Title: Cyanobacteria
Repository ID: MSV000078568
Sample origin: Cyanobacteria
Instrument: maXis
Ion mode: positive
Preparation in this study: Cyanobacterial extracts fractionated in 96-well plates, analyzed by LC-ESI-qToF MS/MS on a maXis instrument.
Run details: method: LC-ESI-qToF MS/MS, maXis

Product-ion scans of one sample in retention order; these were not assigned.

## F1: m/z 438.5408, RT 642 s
strong (>30%): 190.033 203.078 214.248 222.010 252.873 270.308 306.136 371.165 406.223 436.475

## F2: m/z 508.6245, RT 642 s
strong (>30%): 506.526
medium (5-30%): 256.295 257.282 284.324 341.213 429.213 437.499 441.292 488.522 493.519

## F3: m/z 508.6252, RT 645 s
strong (>30%): 441.291 506.528
medium (5-30%): 111.120 158.970 226.949 256.298 270.312 306.898 439.151 505.525

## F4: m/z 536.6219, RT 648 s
strong (>30%): 158.955 168.139 173.132 247.844 273.160 284.289 356.350 396.384 404.912 522.521

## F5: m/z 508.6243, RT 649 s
strong (>30%): 506.529
medium (5-30%): 226.951 236.233 256.304 270.319 279.811 306.897 441.297 489.526 506.591

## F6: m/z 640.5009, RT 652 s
strong (>30%): 179.178 226.951 330.245 505.358 629.945 637.397 638.194 638.458 638.660 638.960

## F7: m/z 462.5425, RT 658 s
strong (>30%): 107.055 158.964 211.220 226.951 238.247 339.342 342.089 385.243 393.197 452.808

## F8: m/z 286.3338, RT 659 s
strong (>30%): 284.292
medium (5-30%): 100.063 125.132 150.861 165.054 214.035 216.930 230.130 284.219 284.354

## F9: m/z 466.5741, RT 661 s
strong (>30%): 159.970 227.175 239.858 314.217 424.825 428.253 463.279 463.502 464.314 464.515

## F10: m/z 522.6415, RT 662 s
strong (>30%): 270.315 350.339 378.376 379.370 480.402 520.578
medium (5-30%): 320.863 348.358 351.347 481.410

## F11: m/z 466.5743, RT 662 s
strong (>30%): 135.116 158.980 226.946 429.358 463.280 463.508 464.277 464.377 464.479 464.513

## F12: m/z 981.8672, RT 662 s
strong (>30%): 502.383 503.390
medium (5-30%): 97.960 226.950 297.125 362.917 494.564 504.387 579.250 885.553

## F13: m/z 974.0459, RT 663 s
strong (>30%): 226.952 494.564 495.569
medium (5-30%): 158.965 438.498 439.507 496.575 702.863 838.849 885.550

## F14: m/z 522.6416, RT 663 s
strong (>30%): 270.316 320.861 340.353 350.342 351.344 378.372 388.848 480.401 520.583
medium (5-30%): 513.358

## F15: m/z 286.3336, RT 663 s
strong (>30%): 230.877 235.890 284.294
medium (5-30%): 199.034 231.152 243.128 249.185 268.303

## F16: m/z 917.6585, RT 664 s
strong (>30%): 226.953 551.262 552.268 553.273
medium (5-30%): 438.505 495.565 579.259 607.251 640.285 830.582

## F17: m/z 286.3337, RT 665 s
strong (>30%): 232.879 234.197 243.886 284.143 284.293
medium (5-30%): 165.986 171.034 260.266 261.291

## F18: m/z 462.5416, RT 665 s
strong (>30%): 158.962 177.107 226.950 229.111 238.253 271.703 340.362 364.303 388.854 393.210

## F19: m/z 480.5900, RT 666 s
strong (>30%): 230.242 242.290 256.261 379.290 399.298 424.350 441.128 453.210 464.520 465.515

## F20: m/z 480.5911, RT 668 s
strong (>30%): 124.929 254.283 282.317 366.989 380.197 441.300 444.340 468.305 473.336 477.236

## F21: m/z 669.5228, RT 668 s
strong (>30%): 158.961 252.864 283.262 300.283 323.188 362.920 430.912 498.896 501.340 667.487

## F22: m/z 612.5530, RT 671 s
strong (>30%): 492.544
medium (5-30%): 150.097 174.158 226.954 254.282 282.313 320.870 365.389 493.555 494.549

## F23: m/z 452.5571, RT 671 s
strong (>30%): 184.899 190.983 226.951 254.284 314.171 316.185 380.321 388.071 450.239 450.299

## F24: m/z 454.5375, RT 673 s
strong (>30%): 452.515
medium (5-30%): 226.252 227.264 229.219 254.280 385.166 413.256 434.390 436.491 452.298

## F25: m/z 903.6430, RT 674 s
strong (>30%): 503.241 537.247 538.255 565.242 607.253 625.263 626.267
medium (5-30%): 521.251 539.258 566.244

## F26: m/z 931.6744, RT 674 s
strong (>30%): 226.954 521.250 565.239 593.271 594.279 607.251 609.254 653.290 654.296 886.556

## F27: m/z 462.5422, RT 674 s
strong (>30%): 158.961 192.957 226.953 238.250 266.283 318.173 326.883 393.224 422.244 459.359

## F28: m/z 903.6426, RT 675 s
strong (>30%): 226.951 537.246 538.256 539.259 565.245 607.251 625.265 626.268
medium (5-30%): 503.240 521.253

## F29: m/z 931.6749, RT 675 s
strong (>30%): 226.951 503.241 565.242 566.249 593.271 594.280 607.257 653.295 654.298 799.543

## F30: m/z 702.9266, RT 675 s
strong (>30%): 158.965 226.952 430.914 566.888
medium (5-30%): 227.955 498.899 669.957 670.455 700.610 701.392
